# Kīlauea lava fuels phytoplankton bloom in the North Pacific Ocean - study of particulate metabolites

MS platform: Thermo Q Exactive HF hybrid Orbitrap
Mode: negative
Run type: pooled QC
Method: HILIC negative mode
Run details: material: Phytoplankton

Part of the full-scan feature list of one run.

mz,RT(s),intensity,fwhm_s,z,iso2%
101.0233,6,2.6e5,23,-,-
171.0669,6,2.6e5,5,-,-
69.0082,6,2.5e5,3,-,-
115.0391,6,2.4e5,14,-,-
94.9127,6,2.1e5,6,-,-
99.0077,6,1.8e5,6,-,-
140.0458,6,1.4e5,3,-,-
113.0234,6,1.3e5,7,-,-
129.0548,6,1.2e5,11,-,-
141.0550,6,7.8e4,7,-,-
165.0408,6,6.4e4,5,-,-
87.0076,7,3.4e5,5,-,-
110.0238,7,2.6e5,7,-,-
114.0187,7,2.1e5,4,-,-
94.0288,7,2.1e5,9,-,-
150.0303,7,1.9e5,3,-,-
74.0236,7,1.8e5,7,-,-
126.0300,7,1.1e5,3,-,-
180.0776,7,5.0e4,7,-,-
117.0184,8,2.6e5,8,-,-
196.8851,8,2.3e5,6,-,-
165.0186,8,1.8e5,10,-,-
98.9548,8,1.3e5,3,-,-
88.0029,8,1.2e5,4,-,-
89.0233,8,1.2e5,55,-,-
121.0285,9,2.9e5,22,-,-
92.0494,9,2.9e5,10,-,-
112.9982,9,2.8e5,19,-,-
112.9845,9,2.4e5,26,-,-
115.0026,9,2.1e5,13,-,-
148.1124,9,1.5e5,10,-,-
340.7965,10,2.1e5,14,-,-
338.7958,10,1.5e5,14,-,-
211.2818,11,1.7e5,10,-,-
337.7969,11,1.3e5,8,-,-
427.9417,11,1.1e5,6,-,-
227.8377,12,1.9e5,16,-,-
212.8724,12,1.2e5,27,-,-
328.0169,13,2.1e5,19,-,-
283.6295,13,1.1e5,94,-,-
138.9096,13,9.9e4,16,-,-
334.7978,13,8.5e4,7,-,-
60.9624,13,8.5e4,10,-,-
158.0076,14,3.2e5,14,-,-
233.1546,14,1.1e5,11,-,-
273.8836,15,1.1e5,6,-,-
192.9110,16,2.1e5,33,-,-
61.0090,16,1.2e5,20,-,-
117.0910,18,1.1e5,43,-,-
265.1484,18,6.5e4,8,-,-
250.1451,19,1.9e5,27,-,-
227.8325,20,1.2e5,11,-,-
60.9795,20,9.9e4,24,-,-
141.0005,21,2.4e5,6,-,-
132.8670,21,1.4e5,20,-,-
61.0036,21,1.2e5,16,-,-
212.0168,21,1.0e5,13,-,-
311.1693,21,7.4e4,21,-,-
283.6378,22,1.4e5,155,-,-
156.9958,22,1.1e5,5,-,-
148.1123,22,1.0e5,11,-,-
256.0861,24,9.0e4,10,-,-
240.8709,25,3.3e5,72,-,-
156.8941,25,1.0e5,12,-,-
61.0269,26,2.1e5,22,-,-
171.1384,26,1.6e5,45,-,-
176.8947,26,9.0e4,24,-,-
234.8722,27,2.0e5,46,-,-
98.0237,27,1.1e5,22,-,-
134.8643,27,8.4e4,13,-,-
118.9318,27,8.2e4,11,-,-
227.8279,28,1.4e5,9,-,-
473.2831,28,9.3e4,23,-,-
196.9032,29,1.9e5,22,-,-
82.0399,29,7.9e4,11,-,-
60.9662,31,2.2e5,21,-,-
280.2650,32,1.1e5,34,-,-
74.9926,32,9.9e4,35,-,-
242.8731,34,1.8e5,29,-,-
227.8251,34,1.5e5,9,-,-
236.8705,35,1.6e5,21,-,-
132.8670,35,9.2e4,22,-,-
72.9919,36,9.8e4,19,-,-
151.0393,36,8.0e4,20,-,-
560.8762,37,9.1e4,12,-,-
355.0988,38,9.6e4,15,-,-
129.0912,39,9.7e4,13,-,-
164.0347,39,9.2e4,6,-,-
325.1849,39,8.5e4,6,-,-
60.9568,40,2.2e5,49,-,-
227.8216,41,1.3e5,12,-,-
105.9349,42,8.2e4,15,-,-
60.9744,43,1.0e5,36,-,-
61.0085,43,9.0e4,8,-,-
61.0368,44,1.0e5,8,-,-
265.1482,44,1.0e5,22,-,-
338.9099,44,8.2e4,17,-,-
206.0465,44,1.4e5,78,-,-
60.9780,44,9.9e4,18,-,-
232.9247,44,6.1e4,7,-,-
96.9763,45,2.4e5,49,-,-
72.9919,45,1.2e5,13,-,-
284.2681,46,3.1e5,393,-,-
141.0006,46,2.3e5,21,-,-
238.8700,46,2.3e5,75,-,-
125.8990,46,8.8e4,22,-,-
109.0397,47,1.4e5,14,-,-
60.9664,48,2.6e5,7,-,-
107.0352,49,3.0e5,8,-,-
227.8173,49,1.4e5,10,-,-
61.0270,50,2.3e5,21,-,-
98.0236,50,1.1e5,35,-,-
60.9475,51,2.4e5,35,-,-
61.0097,51,1.1e5,12,-,-
117.0183,51,8.6e4,18,-,-
325.1848,51,7.8e4,8,-,-
237.8713,53,1.9e5,60,-,-
141.0006,55,2.2e5,55,-,-
162.8928,55,8.2e4,11,-,-
79.9562,55,7.8e4,28,-,-
212.1322,55,7.6e4,10,-,-
160.9107,55,5.8e4,5,-,-
61.1147,56,3.5e5,6,-,-
562.8741,56,6.2e4,11,-,-
61.0040,57,1.6e5,12,-,-
227.8146,57,1.2e5,6,-,-
227.8123,60,1.4e5,7,-,-
473.2833,60,1.1e5,94,-,-
281.2487,60,9.1e4,31,-,-
61.0271,61,2.3e5,5,-,-
61.0094,61,1.1e5,18,-,-
366.0359,61,8.4e4,20,-,-
159.8931,61,8.1e4,10,-,-
151.0393,61,7.5e4,17,-,-
60.9670,62,3.1e5,10,-,-
78.9657,62,8.5e4,26,-,-
176.8945,63,6.2e4,7,-,-
117.0910,65,1.0e5,29,-,-
60.9571,65,1.9e5,7,-,-
96.9837,65,8.3e4,17,-,-
355.0986,67,1.4e5,39,-,-
102.0549,67,1.0e5,69,-,-
238.1088,67,7.8e4,9,-,-
61.0268,68,1.9e5,23,-,-
132.0557,68,1.9e5,9,-,-
74.9926,68,1.1e5,28,-,-
211.2818,68,9.5e4,42,-,-
60.8694,68,3.3e5,6,-,-
117.0183,68,6.7e4,5,-,-
227.8089,70,1.5e5,10,-,-
173.9569,70,1.1e5,73,-,-
206.1629,70,8.2e4,14,-,-
86.0236,70,7.1e4,15,-,-
235.9536,71,8.4e4,18,-,-
60.9664,73,2.9e5,9,-,-
63.9996,73,9.6e4,7,-,-
152.0346,73,9.0e4,43,-,-
174.9541,73,8.6e4,7,-,-
222.9698,73,6.2e4,7,-,-
78.9657,74,8.6e4,8,-,-
129.0911,75,9.7e4,57,-,-
89.0233,78,8.9e4,32,-,-
155.9462,78,8.7e4,7,-,-
338.9097,78,8.6e4,7,-,-
194.9396,79,1.3e5,58,-,-
60.9740,79,9.7e4,36,-,-
136.8908,79,6.2e4,10,-,-
61.0093,81,1.2e5,19,-,-
60.9570,82,1.7e5,11,-,-
227.8055,82,1.1e5,26,-,-
125.8991,82,8.5e4,22,-,-
208.9342,82,5.7e4,9,-,-
107.0352,83,1.8e5,15,-,-
232.9247,85,1.3e5,20,-,-
238.1087,86,9.0e4,23,-,-
91.0291,86,5.9e4,9,-,-
249.9703,87,2.3e5,101,-,-
77.9684,87,1.3e5,38,-,-
174.9541,87,5.9e4,8,-,-
199.0537,88,2.3e5,6,-,-
148.1124,88,7.6e4,15,-,-
317.1399,88,2.9e5,6,-,-
103.0390,88,2.9e5,137,-,-
399.0315,88,2.2e5,6,-,-
61.0270,88,1.9e5,10,-,-
112.9845,88,9.9e4,26,-,-
135.0289,88,6.0e4,9,-,-
214.0801,89,2.6e5,34,-,-
265.1476,89,1.6e5,28,-,-
61.0083,89,1.3e5,19,-,-
280.2649,89,1.1e5,93,-,-
105.9349,89,9.7e4,21,-,-
311.1692,89,8.6e4,27,-,-
83.0239,90,3.2e5,6,-,-
86.0236,90,7.8e4,14,-,-
279.1274,91,2.4e5,4,-,-
325.1481,91,1.3e5,5,-,-
60.9568,92,1.9e5,11,-,-
87.0076,92,1.2e5,14,-,-
281.1430,92,1.1e5,4,-,-
156.9431,92,6.9e4,7,-,-
223.0280,92,5.6e4,6,-,-
320.9442,93,3.0e5,5,-,-
322.9419,93,2.4e5,4,-,-
279.1607,94,1.6e5,7,-,-
239.1291,95,2.7e5,6,-,-
227.2015,95,2.4e5,9,-,-
194.0614,95,2.1e5,7,-,-
195.1387,95,1.5e5,8,-,-
136.8909,95,6.8e4,10,-,-
256.2365,96,3.3e5,143,-,-
214.0800,96,2.9e5,30,-,-
247.1705,96,2.6e5,6,-,-
221.1545,96,1.6e5,5,-,-
371.0777,96,1.4e5,5,-,-
400.8528,96,8.2e4,4,-,-
277.1813,97,3.3e5,6,-,-
371.1648,97,3.2e5,5,1,-
267.1970,97,3.0e5,6,-,-
338.2393,97,1.6e5,5,-,-
309.2076,97,1.3e5,16,-,-
426.8393,97,9.7e4,12,-,-
347.1651,97,9.0e4,5,-,-
236.1054,98,2.2e5,7,-,-
61.0359,98,2.0e5,128,-,-
331.1919,98,1.4e5,8,-,-
205.0504,98,1.2e5,4,-,-
207.1390,98,9.9e4,7,-,-
366.0358,98,7.1e4,8,-,-
60.9673,99,3.5e5,6,-,-
241.1809,99,3.1e5,6,-,-
229.1444,99,2.4e5,7,-,-
269.2126,99,2.3e5,7,-,-
61.0269,99,1.9e5,16,-,-
347.1999,99,1.8e5,7,-,-
98.0236,99,1.4e5,8,-,-
61.0084,99,1.2e5,29,-,-
220.1469,99,9.2e4,6,-,-
226.1085,99,7.2e4,8,-,-
60.8694,100,3.6e5,9,-,-
249.1498,100,1.8e5,7,-,-
197.1543,100,1.2e5,7,-,-
281.1762,100,9.3e4,9,-,-
307.1920,100,9.1e4,7,-,-
325.1664,100,8.2e4,8,-,-
185.1543,101,3.2e5,6,-,-
247.1342,101,2.5e5,5,-,-
311.2233,101,1.5e5,7,-,-
337.2390,101,1.3e5,5,-,-
164.0347,101,7.9e4,57,-,-
212.8725,101,6.5e4,7,-,-
253.1810,102,3.6e5,6,-,-
401.0883,102,3.4e5,6,-,-
187.1335,102,2.2e5,8,-,-
61.0030,102,2.0e5,24,-,-
251.1653,102,1.6e5,6,-,-
313.2389,102,1.5e5,15,-,-
132.8670,102,9.3e4,7,-,-
325.2027,102,7.9e4,9,-,-
193.0995,103,1.6e5,5,-,-
347.1874,103,1.0e5,7,-,-
311.1870,104,3.1e5,7,-,-
209.1545,104,3.0e5,5,-,-
233.1182,104,7.8e4,6,-,-
285.2076,104,2.7e5,7,-,-
61.0268,104,1.9e5,14,-,-
243.1966,104,1.7e5,7,-,-
349.2025,104,1.4e5,12,-,-
283.1920,104,1.3e5,12,-,-
211.1337,104,8.6e4,12,-,-
158.9112,104,6.8e4,9,-,-
209.0946,105,2.1e5,6,-,-
165.0401,105,1.5e5,7,-,-
233.1545,105,1.5e5,44,-,-
195.0512,105,1.2e5,4,-,-
327.2183,105,1.1e5,9,-,-
169.1226,105,1.0e5,13,-,-
328.0168,105,9.7e4,16,-,-
173.9568,105,9.6e4,21,-,-
192.9109,106,1.1e5,35,-,-
338.9099,106,8.8e4,7,-,-
213.1495,107,2.2e5,7,-,-
194.0433,107,1.6e5,5,-,-
330.2373,107,1.2e5,9,-,-
60.9741,107,9.0e4,10,-,-
115.0390,107,8.3e4,25,-,-
117.0910,107,7.6e4,11,-,-
229.1808,108,1.5e5,5,-,-
241.1445,108,1.1e5,18,-,-
274.0489,108,1.1e5,6,-,-
287.2231,108,8.2e4,9,-,-
72.9919,109,1.0e5,27,-,-
351.2181,109,7.1e4,11,-,-
199.1335,110,2.6e5,9,-,-
191.1074,110,1.4e5,6,-,-
305.0823,110,1.1e5,9,-,-
132.8670,110,8.0e4,4,-,-
279.1241,110,7.2e4,9,-,-
479.7913,111,2.3e5,7,-,-
60.9578,111,1.3e5,8,-,-
250.1452,111,1.0e5,51,-,-
182.1182,111,9.2e4,6,-,-
125.8990,111,8.4e4,29,-,-
113.0597,112,9.2e4,6,-,-
207.1024,113,1.2e5,6,-,-
283.1556,113,9.6e4,7,-,-
201.1128,113,8.2e4,8,-,-
277.9099,114,2.5e5,6,-,-
159.1019,114,1.7e5,5,-,-
213.0225,114,1.3e5,4,-,-
105.9349,114,1.1e5,32,-,-
227.1288,114,1.0e5,9,-,-
276.9110,115,2.2e5,6,-,-
215.1651,115,1.9e5,6,-,-
183.1021,115,1.9e5,13,-,-
256.0862,115,9.9e4,38,-,-
187.0970,115,6.3e4,10,-,-
60.9737,116,1.1e5,18,-,-
96.9838,116,6.0e4,15,-,-
163.0757,117,1.7e5,7,-,-
135.0290,117,8.3e4,22,-,-
109.0397,118,2.1e5,12,-,-
165.0187,118,1.2e5,13,-,-
325.1856,118,9.7e4,9,-,-
152.0346,118,9.4e4,29,-,-
61.0092,118,1.2e5,45,-,-
168.1023,119,1.2e5,4,-,-
185.1177,119,1.2e5,6,-,-
60.9752,119,1.1e5,6,-,-
135.0443,119,9.4e4,21,-,-
89.0232,119,8.9e4,6,-,-
178.8393,120,2.2e5,5,-,-
222.7913,120,1.5e5,6,-,-
243.1715,120,1.3e5,11,-,-
121.0649,120,8.9e4,20,-,-
178.8427,121,3.4e5,7,-,-
201.1493,121,2.8e5,5,-,-
180.8396,121,2.7e5,7,-,-
392.8470,121,1.3e5,6,-,-
61.0040,121,1.3e5,11,-,-
224.7897,121,1.3e5,9,-,-
242.8731,121,8.9e4,13,-,-
346.8722,121,8.5e4,19,-,-
61.0268,122,2.1e5,13,-,-
60.9584,122,1.5e5,7,-,-
220.7927,122,1.3e5,7,-,-
111.0441,122,6.2e4,6,-,-
185.0274,123,3.3e5,7,-,-
426.8392,123,9.4e4,7,-,-
206.1629,123,8.4e4,16,-,-
213.9637,124,1.9e5,4,-,-
112.9845,124,1.6e5,8,-,-
145.0861,125,2.3e5,6,-,-
132.8670,125,6.7e4,6,-,-
60.9791,126,1.3e5,31,-,-
562.8749,126,1.1e5,15,-,-
348.8697,126,8.5e4,15,-,-
238.1086,126,8.2e4,18,-,-
213.1130,126,7.9e4,6,-,-
61.1146,127,3.5e5,10,-,-
210.0594,127,3.0e5,18,-,-
79.9561,127,7.9e4,15,-,-
338.9100,128,8.9e4,7,-,-
89.0233,128,6.9e4,6,-,-
148.1123,129,8.4e4,13,-,-
125.8988,129,7.6e4,10,-,-
411.0906,130,9.4e4,11,-,-
99.0441,131,6.3e4,6,-,-
229.1556,131,1.3e5,8,-,-
117.0911,131,1.1e5,21,-,-
125.0598,131,9.6e4,10,-,-
78.9657,131,9.0e4,49,-,-
101.0233,131,8.3e4,10,-,-
121.0649,131,8.3e4,18,-,-
228.1604,132,3.3e5,5,-,-
187.1335,132,2.6e5,6,-,-
138.0188,132,2.6e5,5,-,-
137.0236,132,2.6e5,5,-,-
154.0866,132,2.4e5,7,-,-
98.0236,132,1.1e5,25,-,-
211.2818,132,8.4e4,20,-,-
129.0547,133,1.5e5,11,-,-
60.9738,133,8.6e4,5,-,-
163.0758,134,1.7e5,13,-,-
149.0600,134,1.4e5,8,-,-
151.0393,134,1.3e5,44,-,-
297.1349,134,1.2e5,8,-,-
236.8706,134,6.6e4,4,-,-
183.1022,135,1.7e5,5,-,-
170.0817,135,1.4e5,10,-,-
61.0095,135,1.2e5,19,-,-
343.2131,135,8.7e4,8,-,-
300.1931,135,6.9e4,5,-,-
127.0504,136,2.6e5,5,-,-
107.0352,136,2.2e5,9,-,-
199.0972,136,1.5e5,13,-,-
243.1239,136,9.3e4,5,-,-
157.0502,136,8.3e4,12,-,-
97.0284,136,6.6e4,6,-,-
117.0183,136,5.9e4,8,-,-
